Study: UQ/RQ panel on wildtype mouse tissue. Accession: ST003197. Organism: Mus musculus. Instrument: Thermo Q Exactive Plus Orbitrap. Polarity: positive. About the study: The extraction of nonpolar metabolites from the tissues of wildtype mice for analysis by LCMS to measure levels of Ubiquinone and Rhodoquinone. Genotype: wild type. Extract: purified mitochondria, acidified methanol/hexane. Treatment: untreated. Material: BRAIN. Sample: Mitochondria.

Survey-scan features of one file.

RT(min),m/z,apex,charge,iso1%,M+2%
0.10,813.678,2.6e5,-,-,-
0.10,834.592,4.1e5,-,-,-
0.14,813.695,2.6e5,-,-,-
0.19,813.679,2.6e5,-,-,-
0.21,813.695,2.6e5,-,-,-
0.24,835.597,2.1e5,-,-,-
0.26,835.622,2.1e5,-,-,-
0.42,846.307,4.2e5,1,35,12
0.42,689.211,8.3e5,1,28,-
0.42,684.257,2.5e6,-,-,-
0.42,698.271,3.5e5,1,31,-
0.42,671.199,3.1e5,1,29,12
0.42,666.245,8.2e5,1,31,10
0.43,739.159,4.6e5,1,31,15
0.43,723.191,2.5e5,1,33,-
0.43,769.186,2.0e5,1,28,-
0.44,709.198,3.8e5,1,34,-
0.44,685.255,7.4e5,-,-,-
0.44,864.319,5.6e5,1,33,-
0.44,707.222,4.5e5,1,31,-
0.44,704.713,2.1e5,-,-,-
0.44,622.169,2.2e5,2,54,-
0.45,686.261,2.1e5,-,-,-
0.45,614.182,2.1e5,-,-,-
0.45,704.219,3.8e5,-,-,-
0.45,883.260,3.0e5,1,49,-
0.45,712.700,2.8e5,1,52,18
0.46,649.197,2.3e5,1,32,-
0.46,702.267,3.3e6,1,28,-
0.46,883.757,2.0e5,-,-,-
0.46,712.198,4.8e5,1,41,19
0.46,875.265,2.2e5,-,-,-
0.47,875.740,2.9e5,-,-,-
0.47,854.570,2.7e5,-,-,-
0.48,731.606,2.2e7,1,45,-
0.48,760.585,2.1e7,1,47,15
0.48,815.698,3.4e6,1,50,18
0.48,786.599,2.5e6,1,49,-
0.48,834.605,1.3e6,-,-,-
0.48,814.674,5.2e5,-,-,-
0.48,820.592,2.7e5,1,45,27
0.48,833.584,2.2e5,-,-,-
0.48,720.233,2.1e5,-,-,-
0.48,734.569,1.1e7,1,44,11
0.48,810.599,3.5e6,1,49,21
0.48,900.740,2.1e6,1,54,19
0.48,788.615,1.6e6,1,42,-
0.48,806.570,1.3e6,1,51,-
0.48,813.692,8.6e5,-,-,-
0.48,926.755,6.4e5,1,64,26
0.48,772.565,2.3e5,-,-,-
0.48,884.734,2.0e5,-,-,-
0.48,874.728,4.4e5,-,-,-
0.48,776.324,2.9e5,-,-,-
0.48,768.323,2.6e5,-,-,-
0.48,729.590,2.4e5,-,-,-
0.48,704.267,2.0e5,-,-,-
0.48,776.558,4.1e7,1,50,24
0.48,752.559,9.7e6,1,50,15
0.48,744.554,9.0e6,1,47,19
0.48,782.570,2.7e6,1,45,-
0.48,733.616,2.5e6,-,-,-
0.48,758.570,1.7e6,-,-,-
0.48,808.585,1.7e6,1,50,-
0.48,730.575,1.6e6,-,-,-
0.48,784.583,1.0e6,1,39,-
0.48,756.584,9.8e5,1,48,-
0.48,603.531,8.0e5,1,45,-
0.48,759.563,6.9e5,-,-,-
0.48,835.609,6.9e5,-,-,-
0.48,716.284,6.5e5,1,31,-
0.48,796.578,6.0e5,1,42,-
0.48,748.514,5.5e5,-,-,-
0.48,832.582,4.9e5,-,-,-
0.48,830.570,4.6e5,1,49,-
0.48,804.555,3.6e5,1,39,-
0.48,776.263,3.1e5,1,46,-
0.48,721.558,2.9e5,-,-,-
0.48,768.264,2.7e5,-,-,-
0.48,702.531,2.4e5,-,-,-
0.48,727.548,2.3e5,-,-,-
0.48,738.547,2.0e5,1,52,-
0.48,635.539,9.8e5,1,53,24
0.48,750.540,8.5e5,1,46,-
0.48,802.561,3.2e5,-,-,-
0.48,611.539,2.8e5,1,45,24
0.48,728.555,2.2e5,-,-,-
0.49,814.533,1.2e6,1,57,21
0.49,766.537,8.3e5,1,43,-
0.49,774.531,8.0e5,1,54,-
0.49,740.522,4.5e5,1,50,-
0.49,989.658,2.0e5,-,-,-
0.49,790.530,2.8e6,1,48,-
0.49,798.538,2.6e6,1,51,21
0.50,884.551,2.9e5,-,-,-
0.50,779.274,2.2e5,-,-,-
0.50,617.220,2.5e6,1,24,-
0.50,603.204,2.3e6,1,25,13
0.50,677.204,4.5e5,1,26,17
0.50,765.258,3.4e5,1,31,-
0.50,823.293,2.5e5,1,38,30
0.50,661.239,1.3e6,1,28,-
0.50,693.175,9.8e5,1,35,27
0.50,801.308,9.7e5,1,32,20
0.50,743.281,2.2e5,-,-,-
0.51,899.336,7.7e5,1,58,39
0.51,841.300,3.0e5,1,38,-
0.51,663.222,2.9e5,1,31,14
0.51,639.257,1.1e7,1,28,15
0.51,877.355,3.4e6,1,39,23
0.51,843.280,5.8e5,-,-,-
0.51,819.317,3.4e5,1,48,-
0.51,967.385,2.6e5,2,92,-
0.51,815.305,2.1e5,1,63,-
0.51,915.382,5.6e5,2,74,-
0.51,938.371,2.6e5,2,87,-
0.51,968.673,2.2e5,-,-,-
0.51,982.652,1.3e6,-,-,-
0.51,990.657,1.2e6,-,-,-
0.51,984.664,3.6e5,-,-,-
0.51,992.670,2.7e5,1,37,-
0.52,715.303,3.5e7,1,31,20
0.52,953.401,1.5e7,1,49,29
0.52,953.902,2.6e6,1,51,13
0.52,734.278,1.2e6,1,58,17
0.52,615.228,8.2e5,2,59,-
0.52,886.360,6.9e5,2,79,-
0.52,742.265,3.7e5,2,49,-
0.52,964.389,3.6e5,2,92,-
0.52,616.224,3.4e5,2,47,-
0.52,715.564,2.4e5,1,27,24
0.52,845.840,2.3e5,2,153,-
0.52,715.512,2.1e5,-,-,-
0.52,726.292,2.1e5,-,-,-
0.52,834.355,1.9e6,2,75,-
0.52,769.224,1.8e6,1,35,38
0.52,734.767,7.9e5,1,36,11
0.52,853.327,4.0e5,2,75,-
0.52,998.682,3.8e5,1,41,-
0.52,727.286,2.6e5,2,54,-
0.52,715.040,2.5e5,-,-,-
0.52,844.279,2.0e5,-,-,-
0.52,975.383,4.1e6,1,43,31
0.52,956.635,8.3e5,1,56,25
0.52,991.662,6.8e5,-,-,-
0.52,623.214,6.2e5,2,56,-
0.52,972.670,3.3e5,1,50,-
0.52,845.348,3.1e5,-,-,-
0.52,607.245,1.9e5,2,73,-
0.52,737.285,8.7e6,1,32,21
0.52,983.654,7.2e5,-,-,-
0.52,969.695,3.1e5,1,52,27
0.52,753.254,9.2e5,1,34,25
0.53,603.204,1.2e6,1,25,-
0.53,617.220,8.6e5,-,-,-
0.54,760.332,4.6e5,1,31,16
0.54,684.287,2.9e6,1,29,11
0.54,846.337,4.0e5,1,37,18
0.55,608.240,2.8e6,1,26,6
0.55,770.295,3.7e5,1,36,-
0.55,706.270,3.5e5,-,-,-
0.55,630.222,4.1e5,1,26,-
0.56,909.543,3.1e5,-,-,-
0.57,814.530,2.9e5,-,-,-
0.58,834.518,2.4e5,-,-,-
0.59,812.528,2.0e5,-,-,-
0.60,838.545,3.2e5,-,-,-
0.61,888.570,2.5e5,-,-,-
0.61,834.532,2.0e5,-,-,-
0.62,688.346,4.7e5,1,37,12
0.62,904.590,8.9e5,1,54,20
0.62,884.547,2.5e5,-,-,-
0.62,887.564,5.1e5,-,-,-
0.66,720.548,3.8e5,-,-,-
0.66,621.299,3.4e5,1,36,9
0.67,603.294,2.7e5,1,29,-
0.67,834.591,3.2e5,-,-,-
0.67,742.379,2.9e5,1,36,-
0.67,913.621,2.2e5,1,49,26
0.68,897.632,2.6e5,-,-,-
0.68,889.627,6.2e5,1,56,18
0.68,691.353,2.9e5,-,-,-
0.68,814.513,2.0e5,-,-,-
0.69,977.562,5.6e5,1,55,-
0.69,788.628,5.2e5,-,-,-
0.69,806.574,4.5e5,1,49,-
0.69,809.418,4.3e5,1,36,-
0.69,685.312,2.7e5,1,37,11
0.69,812.626,2.2e5,-,-,-
0.69,671.324,3.0e5,1,33,9
0.69,701.285,2.6e5,1,37,33
0.69,647.367,1.9e6,1,37,9
0.70,623.367,6.2e5,1,32,8
0.70,800.914,2.3e5,2,87,-
0.71,788.914,2.0e5,2,88,-
0.74,813.680,2.2e5,-,-,-
0.74,979.578,2.1e6,1,54,-
0.74,955.577,9.5e5,1,57,-
0.74,799.543,4.0e5,-,-,-
0.74,791.535,3.5e5,-,-,-
